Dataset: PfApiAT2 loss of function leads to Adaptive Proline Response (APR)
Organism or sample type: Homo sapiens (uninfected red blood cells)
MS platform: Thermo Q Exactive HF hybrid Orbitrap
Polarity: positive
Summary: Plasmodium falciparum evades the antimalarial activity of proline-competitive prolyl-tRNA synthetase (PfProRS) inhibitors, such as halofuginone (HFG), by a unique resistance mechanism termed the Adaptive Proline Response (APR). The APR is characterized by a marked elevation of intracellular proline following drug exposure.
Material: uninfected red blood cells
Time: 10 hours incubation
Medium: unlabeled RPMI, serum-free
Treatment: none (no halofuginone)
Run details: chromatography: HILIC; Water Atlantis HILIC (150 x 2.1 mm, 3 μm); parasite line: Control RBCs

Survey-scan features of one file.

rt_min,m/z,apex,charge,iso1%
12.06,102.128,1.3e6,-,-
12.07,187.218,2.6e5,-,-
12.10,102.128,1.2e6,-,-
12.10,75.100,6.9e5,-,-
12.10,129.139,1.5e6,-,-
12.11,77.038,2.2e5,-,-
12.12,187.218,2.6e5,-,-
12.12,75.100,7.5e5,-,-
12.12,129.139,1.4e6,-,-
12.13,102.128,1.3e6,-,-
12.14,72.081,4.7e5,-,-
12.16,118.065,8.5e5,-,-
12.16,124.087,3.9e5,-,-
12.16,187.219,3.3e5,-,-
12.16,186.213,6.3e5,-,-
12.16,114.092,4.1e5,-,-
12.17,77.038,2.2e5,-,-
12.20,72.081,5.4e5,-,-
12.20,77.038,2.1e5,-,-
12.21,102.128,1.2e6,-,-
12.22,118.086,1.6e6,-,-
12.25,72.081,4.5e5,-,-
12.28,144.982,5.4e5,-,-
12.28,72.081,4.6e5,1,10
12.28,216.096,2.6e5,-,-
12.29,102.128,1.3e6,-,-
12.29,186.213,6.3e5,-,-
12.29,131.118,2.4e5,-,-
12.30,75.100,6.7e5,-,-
12.30,187.219,3.0e5,1,17
12.31,118.065,7.8e5,-,-
12.31,187.219,2.8e5,-,-
12.32,102.128,1.3e6,-,-
12.34,129.139,1.2e6,-,-
12.35,186.214,4.9e5,-,-
12.35,72.081,4.8e5,-,-
12.36,118.065,7.6e5,-,-
12.37,187.219,2.5e5,-,-
12.38,102.128,1.1e6,-,-
12.40,186.213,6.3e5,-,-
